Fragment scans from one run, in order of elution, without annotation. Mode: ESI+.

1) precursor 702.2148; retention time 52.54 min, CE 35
m/e          abundance %
=========================
207.062      9
223.126      14
267.018      14
281.184      20
297.048      14
341.051      17
355.025      30
370.868      53
428.967      100
444.865      96
519.005      6
650.575      7
665.944      18
666.635      38

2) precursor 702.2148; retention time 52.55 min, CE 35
m/e          abundance %
=========================
281.120      31
296.803      29
341.057      28
355.136      40
356.159      31
370.982      68
371.950      38
428.924      100
430.137      61
444.783      92
445.854      68
666.812      70
667.643      35
685.012      23

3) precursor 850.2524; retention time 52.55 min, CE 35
m/e          abundance %
=========================
251.129      7
267.020      17
281.192      27
325.184      14
341.162      19
355.148      100
370.811      21
428.980      18
445.027      18
502.384      15
503.020      11
576.179      8
814.559      61
831.390      10

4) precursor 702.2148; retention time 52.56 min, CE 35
m/e          abundance %
=========================
267.108      24
355.142      27
357.147      26
371.993      41
428.886      62
429.897      74
430.932      99
444.971      30
445.890      65
446.899      76
521.045      22
667.421      37
668.421      100
685.591      29

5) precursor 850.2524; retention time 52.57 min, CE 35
m/e          abundance %
=========================
267.026      21
281.189      23
341.090      24
354.987      100
356.202      11
370.872      24
429.085      21
430.106      10
444.878      22
445.984      9
502.781      22
813.874      16
814.477      63
815.283      65

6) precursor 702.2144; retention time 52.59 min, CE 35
m/e          abundance %
=========================
207.110      7
223.169      12
267.045      13
281.147      23
296.980      15
341.033      14
355.117      31
370.971      53
428.975      93
444.884      100
518.746      8
650.586      6
665.603      7
666.501      53

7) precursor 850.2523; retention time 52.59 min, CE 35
m/e          abundance %
=========================
251.088      11
267.016      21
281.112      29
325.190      10
341.244      13
355.028      100
371.016      16
428.994      14
444.959      24
502.905      17
761.958      5
814.298      59
814.986      14
831.501      7

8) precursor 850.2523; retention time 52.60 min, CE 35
m/e          abundance %
=========================
281.078      30
325.176      7
341.075      12
355.115      100
356.082      18
371.015      10
428.972      18
444.845      20
445.913      7
502.872      21
518.764      8
814.057      46
814.660      51
815.469      49

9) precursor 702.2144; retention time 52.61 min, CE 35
m/e          abundance %
=========================
281.055      27
341.000      33
355.138      37
356.148      21
370.939      44
372.076      53
428.965      99
429.863      67
445.012      100
446.022      53
666.714      68
667.613      71
684.253      36
685.012      32

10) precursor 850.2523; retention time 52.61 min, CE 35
m/e          abundance %
=========================
249.264      12
267.183      12
281.145      10
298.253      9
355.129      55
356.390      27
445.007      10
504.189      15
518.215      10
520.232      14
577.393      21
814.975      46
815.987      100
816.756      40

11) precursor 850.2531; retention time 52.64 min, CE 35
m/e          abundance %
=========================
267.068      14
281.135      34
325.079      8
341.038      17
355.052      100
370.957      23
428.932      25
444.853      29
502.299      6
502.901      24
518.952      8
576.777      9
813.705      8
814.515      61

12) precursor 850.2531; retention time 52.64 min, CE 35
m/e          abundance %
=========================
267.106      12
281.114      18
341.131      10
355.118      100
356.167      18
371.019      16
428.944      12
444.978      17
503.136      17
576.479      10
703.763      9
813.981      52
814.886      73
815.743      47

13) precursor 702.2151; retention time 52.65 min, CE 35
m/e          abundance %
=========================
223.029      12
267.086      20
281.054      24
296.865      15
341.057      23
355.122      27
370.864      50
429.002      100
444.949      66
589.462      7
666.082      16
666.701      36
683.680      16
684.679      9

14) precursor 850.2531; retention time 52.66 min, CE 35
m/e          abundance %
=========================
251.077      14
266.958      18
280.996      30
341.200      17
355.026      57
355.995      24
357.123      23
371.202      16
431.108      11
445.036      15
445.777      16
815.342      100
816.207      65
816.841      50

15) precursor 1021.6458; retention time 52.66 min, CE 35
m/e          abundance %
=========================
423.304      5
495.367      23
496.301      2
549.458      22
567.641      2
569.414      2
623.532      1
633.459      2
695.451      100
696.510      10
749.457      57
750.464      8
895.464      26
896.614      5

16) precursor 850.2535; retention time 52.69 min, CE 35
m/e          abundance %
=========================
267.017      14
281.058      35
325.080      8
341.019      15
355.001      100
370.881      29
428.929      25
444.842      23
502.420      5
503.023      22
518.919      7
576.525      12
813.594      10
814.551      66

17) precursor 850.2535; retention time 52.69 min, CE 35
m/e          abundance %
=========================
267.070      10
281.159      33
282.118      7
299.034      9
341.049      13
355.039      100
356.008      26
370.970      11
428.979      13
445.011      9
503.029      14
814.274      65
815.274      73
815.909      17

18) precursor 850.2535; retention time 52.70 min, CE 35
m/e          abundance %
=========================
267.027      9
281.130      21
282.069      10
283.242      6
355.007      36
356.045      19
357.029      23
371.056      6
429.037      9
446.004      7
502.799      12
814.978      22
815.803      100
816.573      54

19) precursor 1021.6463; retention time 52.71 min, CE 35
m/e          abundance %
=========================
369.286      3
423.277      4
495.357      24
549.403      27
550.478      2
567.508      3
623.356      3
633.520      3
695.471      100
696.481      10
749.470      57
750.553      10
895.524      29
896.600      6

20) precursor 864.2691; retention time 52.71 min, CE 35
m/e          abundance %
=========================
248.975      6
251.050      12
265.137      5
267.102      24
281.079      40
325.169      11
341.133      21
355.113      100
371.004      32
429.079      28
444.925      27
502.872      19
814.123      3
814.734      6

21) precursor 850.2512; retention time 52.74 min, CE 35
m/e          abundance %
=========================
251.130      6
267.037      21
281.049      38
325.198      8
341.107      17
355.067      100
371.058      22
428.937      25
444.959      29
503.015      23
518.816      8
576.521      16
813.734      12
814.486      57

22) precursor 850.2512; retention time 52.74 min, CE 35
m/e          abundance %
=========================
267.044      33
281.102      27
282.107      9
324.924      12
355.195      81
356.092      20
370.974      16
429.039      16
444.876      35
503.056      23
518.867      15
577.152      9
814.328      100
815.439      42

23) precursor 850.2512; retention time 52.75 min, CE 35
m/e          abundance %
=========================
267.025      19
269.147      16
281.064      33
282.111      21
341.080      15
354.982      84
356.137      26
357.096      21
370.828      20
503.920      18
576.983      16
815.028      100
815.802      100
816.700      72

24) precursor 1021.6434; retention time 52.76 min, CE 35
m/e          abundance %
=========================
369.306      2
423.289      3
495.351      21
496.365      2
549.345      25
567.533      2
569.379      2
633.490      2
695.462      100
696.575      12
749.454      60
750.548      6
895.504      26
896.551      6

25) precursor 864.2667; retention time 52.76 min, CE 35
m/e          abundance %
=========================
251.148      10
267.128      26
281.177      54
296.942      8
325.166      14
341.157      40
355.053      100
370.859      38
429.017      33
444.827      52
502.882      17
519.041      12
813.992      13
814.784      9

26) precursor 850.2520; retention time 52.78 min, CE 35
m/e          abundance %
=========================
251.151      5
267.154      16
281.152      38
325.095      7
341.019      15
355.038      100
370.989      27
429.006      27
444.932      27
502.961      23
518.940      8
576.694      13
813.580      7
814.469      60

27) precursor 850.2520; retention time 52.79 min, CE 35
m/e          abundance %
=========================
281.121      31
282.107      14
324.992      12
341.061      22
355.061      81
355.908      36
370.985      27
429.112      16
444.965      12
502.710      15
518.977      23
813.980      28
814.776      100
815.624      39

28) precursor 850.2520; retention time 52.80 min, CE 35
m/e          abundance %
=========================
267.060      9
281.026      13
355.064      56
356.066      29
357.144      28
429.074      9
429.955      10
444.911      15
446.066      9
446.904      10
503.019      12
503.906      9
815.090      70
816.231      100

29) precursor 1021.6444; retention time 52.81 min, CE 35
m/e          abundance %
=========================
423.316      5
495.351      24
549.356      21
550.409      2
567.495      2
569.291      3
623.433      2
633.510      2
695.460      100
696.478      11
749.471      54
750.536      8
895.516      25
896.573      3

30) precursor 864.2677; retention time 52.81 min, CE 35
m/e          abundance %
=========================
251.091      12
266.960      25
281.134      40
296.817      7
325.064      18
341.032      23
355.079      100
370.949      46
428.985      46
445.021      43
502.672      12
503.294      6
576.984      5
814.319      13

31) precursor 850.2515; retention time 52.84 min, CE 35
m/e          abundance %
=========================
251.118      6
267.091      16
281.072      32
325.002      5
341.027      14
355.036      100
370.943      22
428.939      24
444.870      26
502.776      27
518.735      8
576.711      6
813.691      13
814.522      54

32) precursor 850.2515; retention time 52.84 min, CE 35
m/e          abundance %
=========================
267.083      36
281.156      39
325.012      13
341.051      10
355.028      67
355.922      27
371.177      12
428.682      14
444.952      23
502.590      17
576.416      12
813.865      23
814.483      100
815.385      65

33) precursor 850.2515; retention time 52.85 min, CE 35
m/e          abundance %
=========================
251.102      10
265.224      10
267.093      12
280.966      18
341.065      14
355.068      36
355.989      29
357.164      25
370.903      9
429.823      7
503.813      16
814.763      14
815.490      49
816.493      100

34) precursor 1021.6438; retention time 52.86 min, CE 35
m/e          abundance %
=========================
369.147      2
423.292      5
495.317      23
549.375      23
550.380      2
569.495      2
623.356      2
633.449      2
695.424      100
696.510      10
749.494      56
750.535      8
895.526      25
896.554      4

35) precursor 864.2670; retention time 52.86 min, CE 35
m/e          abundance %
=========================
251.201      4
267.041      31
281.174      48
297.067      9
324.980      9
327.016      5
341.148      32
355.110      100
371.062      49
429.080      39
444.948      36
502.890      21
814.720      12
845.513      5

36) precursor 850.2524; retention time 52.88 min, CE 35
m/e          abundance %
=========================
267.174      15
281.073      27
297.036      5
325.109      6
341.109      15
355.110      100
370.913      25
428.973      26
444.943      26
502.846      27
518.857      10
576.490      16
813.541      12
814.528      61

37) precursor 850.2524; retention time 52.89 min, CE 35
m/e          abundance %
=========================
251.060      9
267.159      14
281.070      22
341.056      17
355.057      100
356.101      45
370.828      21
429.084      43
444.946      21
502.955      26
576.561      17
813.050      8
814.455      92
815.368      77

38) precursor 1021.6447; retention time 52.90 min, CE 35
m/e          abundance %
=========================
369.314      2
423.311      3
495.282      23
549.344      20
567.487      2
569.408      3
623.477      2
633.585      3
695.404      100
696.589      10
749.475      56
750.654      7
895.530      27
896.618      3

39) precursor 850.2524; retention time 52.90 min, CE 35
m/e          abundance %
=========================
281.022      20
282.161      10
283.252      8
355.129      57
355.993      26
357.091      21
370.972      13
429.753      9
430.727      10
503.176      12
503.920      16
815.115      54
815.994      100
816.818      55

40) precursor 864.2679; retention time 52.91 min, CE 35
m/e          abundance %
=========================
249.071      5
251.078      12
267.131      24
281.168      52
325.107      14
341.101      26
355.135      100
370.893      48
429.027      39
444.413      4
445.037      35
502.876      16
518.552      9
814.499      13

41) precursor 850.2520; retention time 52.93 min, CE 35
m/e          abundance %
=========================
267.115      18
281.039      31
296.998      5
325.171      7
341.049      14
355.105      100
371.025      22
428.918      23
444.889      27
502.327      7
502.958      21
518.891      8
576.840      9
814.385      63

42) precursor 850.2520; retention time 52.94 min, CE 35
m/e          abundance %
=========================
267.017      22
281.159      21
296.920      14
341.167      23
355.078      91
356.109      14
370.890      17
428.875      20
445.289      19
502.859      22
518.762      17
814.221      100
814.955      42
815.677      41

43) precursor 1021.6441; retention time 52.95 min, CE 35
m/e          abundance %
=========================
369.322      3
423.232      5
495.331      21
496.418      2
549.397      24
550.363      3
569.463      2
633.457      2
695.451      100
696.450      13
749.488      60
750.605      8
895.543      23
896.589      4

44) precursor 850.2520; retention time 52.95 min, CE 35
m/e          abundance %
=========================
266.951      13
281.157      13
296.704      9
355.004      47
356.125      15
357.109      22
444.896      9
446.652      15
502.854      17
505.095      12
577.824      11
815.427      93
816.438      100
817.295      10

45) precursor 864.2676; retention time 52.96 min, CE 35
m/e          abundance %
=========================
251.127      10
267.073      31
281.100      53
297.095      9
325.047      16
341.101      35
355.049      100
358.661      5
370.871      46
429.064      37
444.933      37
502.900      23
518.922      7
814.618      10

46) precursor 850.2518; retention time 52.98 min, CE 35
m/e          abundance %
=========================
251.061      5
267.021      17
281.080      40
325.067      9
341.103      16
355.048      100
370.891      24
428.965      23
444.860      29
502.830      29
518.843      10
576.650      12
813.873      11
814.574      52

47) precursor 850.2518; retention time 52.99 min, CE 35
m/e          abundance %
=========================
267.276      26
281.078      24
341.155      14
355.100      97
356.097      35
371.100      16
371.915      12
428.890      20
444.743      17
503.078      15
518.728      12
576.614      10
814.350      100
815.335      74

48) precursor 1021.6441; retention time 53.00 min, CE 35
m/e          abundance %
=========================
369.168      3
423.319      6
495.366      25
496.439      2
549.384      27
550.444      2
567.475      2
569.387      2
695.471      100
696.452      11
749.502      58
750.437      7
895.507      27
896.689      5

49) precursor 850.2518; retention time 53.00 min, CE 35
m/e          abundance %
=========================
267.062      11
281.154      40
326.009      14
355.132      51
356.306      28
357.152      24
429.266      8
447.062      16
505.305      9
577.716      13
791.868      13
815.465      79
816.565      100
834.466      9

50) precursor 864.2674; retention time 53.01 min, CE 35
m/e          abundance %
=========================
251.098      8
265.172      5
267.153      21
281.106      41
325.108      11
327.070      6
341.110      27
355.008      100
370.969      46
429.004      29
444.944      34
503.084      17
518.774      6
814.525      14

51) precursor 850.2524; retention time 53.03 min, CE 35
m/e          abundance %
=========================
251.074      7
267.084      16
281.051      30
325.013      7
341.077      19
355.080      100
370.878      30
429.050      25
445.032      27
502.878      26
518.815      9
576.730      8
813.527      7
814.450      64

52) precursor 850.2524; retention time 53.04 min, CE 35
m/e          abundance %
=========================
250.983      11
281.129      21
341.052      12
355.040      56
356.050      35
371.038      26
428.898      28
430.203      10
444.833      27
503.132      22
518.784      11
814.029      37
814.817      67
815.650      100

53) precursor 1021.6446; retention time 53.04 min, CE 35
m/e          abundance %
=========================
369.145      2
423.237      4
495.332      19
549.400      28
550.418      3
567.491      2
569.411      2
623.421      2
695.483      100
696.509      9
749.511      59
750.627      6
895.518      26
896.657      4

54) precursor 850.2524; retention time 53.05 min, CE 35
m/e          abundance %
=========================
268.166      16
281.002      15
283.108      12
355.053      36
355.968      31
357.046      16
430.942      17
444.966      14
504.007      14
505.063      12
578.472      21
814.391      13
815.620      100
816.678      67

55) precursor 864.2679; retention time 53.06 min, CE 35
m/e          abundance %
=========================
251.060      7
267.145      24
281.014      45
296.933      6
325.111      13
341.074      21
355.024      100
370.951      45
415.132      6
429.064      24
445.054      26
502.481      9
503.169      10
814.326      7

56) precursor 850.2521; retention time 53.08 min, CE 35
m/e          abundance %
=========================
251.052      6
267.056      19
281.081      32
325.109      7
341.055      17
355.062      100
370.914      26
429.039      26
444.884      27
502.853      24
518.773      8
576.622      12
813.662      11
814.563      68

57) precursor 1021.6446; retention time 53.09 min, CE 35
m/e          abundance %
=========================
369.297      2
423.363      5
495.351      19
496.374      2
549.418      25
550.537      2
623.605      2
633.523      2
695.457      100
696.534      11
749.464      59
750.595      8
895.529      26
896.459      4

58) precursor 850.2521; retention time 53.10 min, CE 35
m/e          abundance %
=========================
267.005      9
281.135      25
282.030      9
340.999      16
355.081      80
356.163      19
370.935      21
429.121      17
444.889      20
502.852      16
518.773      9
813.353      12
814.685      100
815.730      30

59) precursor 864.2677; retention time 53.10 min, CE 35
m/e          abundance %
=========================
248.997      5
251.115      10
267.117      29
281.105      46
296.962      5
325.112      13
341.017      19
355.074      100
370.885      33
429.048      30
444.840      31
502.829      14
576.407      5
814.455      10

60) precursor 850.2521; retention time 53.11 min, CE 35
m/e          abundance %
=========================
266.925      21
281.070      25
355.076      53
356.161      30
357.032      10
370.780      19
429.956      25
445.067      28
446.027      12
502.939      9
504.755      13
814.993      39
815.737      100
816.637      80

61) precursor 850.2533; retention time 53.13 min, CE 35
m/e          abundance %
=========================
251.057      5
267.108      14
281.079      32
325.129      6
341.144      17
355.098      100
370.914      28
428.912      28
444.933      24
502.848      23
518.822      8
576.693      14
813.488      6
814.471      62

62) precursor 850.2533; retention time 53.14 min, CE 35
m/e          abundance %
=========================
267.082      17
281.115      25
282.218      9
341.096      14
355.040      75
356.170      25
370.854      21
430.072      9
445.008      19
502.965      22
792.982      10
813.823      26
814.826      100
815.813      37

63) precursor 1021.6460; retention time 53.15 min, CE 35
m/e          abundance %
=========================
369.237      3
423.301      3
495.305      23
496.260      2
549.420      27
550.414      3
567.288      2
569.436      2
695.467      100
696.432      14
749.474      65
750.619      8
895.593      23
896.608      5

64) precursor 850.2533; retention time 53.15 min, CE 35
m/e          abundance %
=========================
251.120      13
266.875      16
281.178      25
297.938      17
341.327      14
355.130      86
356.204      51
356.958      56
429.978      21
444.950      24
502.854      28
814.980      51
815.727      100
816.579      90

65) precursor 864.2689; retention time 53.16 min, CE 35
m/e          abundance %
=========================
251.044      10
265.037      7
267.150      22
281.059      43
325.113      11
341.080      31
355.114      100
370.952      35
428.944      31
444.905      40
502.873      12
518.895      5
814.076      9
814.800      8

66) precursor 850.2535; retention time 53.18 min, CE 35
m/e          abundance %
=========================
267.091      16
281.178      35
296.994      5
325.074      8
341.071      14
355.040      100
370.977      32
428.965      28
445.023      24
502.981      24
518.674      8
576.724      9
813.812      8
814.563      58

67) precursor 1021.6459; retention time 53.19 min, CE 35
m/e          abundance %
=========================
369.280      3
423.309      5
495.288      23
496.429      2
549.373      25
550.355      2
569.341      2
633.593      2
695.460      100
696.535      10
749.491      57
750.550      7
895.569      24
896.708      3

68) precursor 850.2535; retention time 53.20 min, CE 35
m/e          abundance %
=========================
267.231      24
281.159      21
324.995      8
355.073      94
356.027      32
370.737      10
444.751      24
445.905      8
502.785      16
576.567      11
801.560      8
813.942      41
814.816      100
815.688      46

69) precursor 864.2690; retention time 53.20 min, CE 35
m/e          abundance %
=========================
251.119      10
265.064      8
267.070      23
281.111      48
325.016      18
327.155      6
341.082      31
355.070      100
371.047      41
428.956      31
444.814      45
503.044      16
518.966      13
814.490      15

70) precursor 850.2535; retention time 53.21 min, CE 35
m/e          abundance %
=========================
267.091      25
281.145      19
282.239      14
283.151      27
327.256      13
355.159      41
356.130      29
356.887      21
429.154      20
430.303      13
504.275      18
579.387      13
815.614      100
816.504      83

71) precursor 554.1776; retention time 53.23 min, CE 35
m/e          abundance %
=========================
223.154      2
355.046      5
370.924      100
518.329      2
518.971      11
535.190      3
536.409      11

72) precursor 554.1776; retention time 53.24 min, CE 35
m/e          abundance %
=========================
327.345      12
341.065      19
370.839      9
372.025      12
467.504      6
481.246      7
491.280      9
496.387      10
509.586      7
519.077      7
523.192      13
536.423      60
537.243      100
538.021      13

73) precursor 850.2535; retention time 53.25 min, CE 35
m/e          abundance %
=========================
267.147      24
281.101      53
325.111      10
327.007      8
341.073      19
355.131      100
370.802      21
429.127      34
444.940      34
503.095      30
518.996      18
754.400      6
814.495      97
831.336      5

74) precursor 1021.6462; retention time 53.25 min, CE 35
m/e          abundance %
=========================
369.237      2
423.275      4
495.295      22
496.420      2
549.401      25
550.374      2
569.352      2
633.390      2
695.456      100
696.504      10
749.434      52
750.479      9
895.495      22
896.680      3

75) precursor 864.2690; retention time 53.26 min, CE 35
m/e          abundance %
=========================
251.005      10
267.033      28
281.120      39
296.731      6
325.147      18
341.032      26
355.098      100
370.979      48
428.954      37
444.922      30
502.803      9
518.910      7
813.877      14
814.721      8

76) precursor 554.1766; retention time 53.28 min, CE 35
m/e          abundance %
=========================
223.136      2
355.091      5
370.899      100
518.777      12
535.301      2
536.167      9

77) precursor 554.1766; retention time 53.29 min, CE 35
m/e          abundance %
=========================
287.183      4
344.782      7
353.278      4
354.880      5
370.800      6
371.978      22
389.081      4
403.160      7
509.441      5
519.632      6
523.152      11
536.574      31
537.226      100
538.296      14

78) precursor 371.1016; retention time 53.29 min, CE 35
m/e          abundance %
=========================
354.993      100

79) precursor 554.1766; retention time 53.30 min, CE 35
m/e          abundance %
=========================
345.294      8
355.142      9
356.080      8
356.956      9
370.924      24
371.868      32
373.033      52
452.803      8
510.565      9
520.844      17
524.432      9
536.939      28
537.592      100
538.334      80

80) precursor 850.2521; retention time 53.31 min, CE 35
m/e          abundance %
=========================
251.041      6
265.211      10
267.206      9
281.136      32
340.991      12
355.184      100
371.006      12
429.007      18
443.292      6
444.798      18
502.954      26
650.498      7
814.362      36
831.440      6

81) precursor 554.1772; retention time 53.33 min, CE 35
m/e          abundance %
=========================
223.112      1
355.082      5
370.892      100
518.788      12
534.772      2
535.823      6
536.540      5

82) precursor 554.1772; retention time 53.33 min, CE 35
m/e          abundance %
=========================
235.073      6
325.303      8
327.327      18
341.396      7
349.033      7
355.185      22
370.974      7
371.999      28
483.228      7
505.527      7
520.119      9
536.657      84
537.344      100
538.253      14

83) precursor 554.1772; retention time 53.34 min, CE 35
m/e          abundance %
=========================
243.094      13
279.886      14
288.222      14
370.947      31
371.882      15
372.941      100
409.277      13
432.787      13
471.448      14
520.983      68
523.231      12
524.297      28
537.412      68
538.214      95

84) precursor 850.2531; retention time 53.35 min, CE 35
m/e          abundance %
=========================
251.093      16
267.038      27
281.205      21
297.231      8
325.051      10
341.001      22
355.034      100
370.926      28
429.126      22
444.954      19
503.091      25
519.221      5
814.214      20
814.897      25

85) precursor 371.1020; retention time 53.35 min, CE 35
m/e          abundance %
=========================
355.050      100

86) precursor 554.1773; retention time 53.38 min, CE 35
m/e          abundance %
=========================
223.109      1
355.095      5
370.919      100
518.732      12
534.952      2
536.095      12
537.269      1

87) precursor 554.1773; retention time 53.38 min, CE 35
m/e          abundance %
=========================
227.031      4
279.296      7
286.902      6
327.233      15
346.298      4
355.216      8
371.085      17
372.071      39
403.283      6
505.245      6
519.321      22
535.481      4
536.623      59
537.310      100

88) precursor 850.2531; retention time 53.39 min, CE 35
m/e          abundance %
=========================
250.925      18
267.092      13
281.198      24
325.071      6
341.150      22
355.103      100
370.943      29
428.384      8
429.051      28
444.998      22
502.924      35
814.091      34
814.751      59
832.839      6

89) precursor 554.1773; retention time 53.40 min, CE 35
m/e          abundance %
=========================
222.274      8
303.083      6
331.245      8
357.219      8
371.150      6
372.025      10
372.960      20
474.296      7
497.417      7
520.722      8
524.542      12
537.356      100
538.293      82
539.140      19

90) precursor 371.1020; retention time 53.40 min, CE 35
m/e          abundance %
=========================
355.053      100

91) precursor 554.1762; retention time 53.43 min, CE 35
m/e          abundance %
=========================
223.137      2
355.135      5
370.888      100
518.153      1
518.897      10
535.114      2
536.117      12
537.150      3

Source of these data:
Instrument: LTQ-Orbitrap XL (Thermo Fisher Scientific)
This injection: blank or medium control
Title: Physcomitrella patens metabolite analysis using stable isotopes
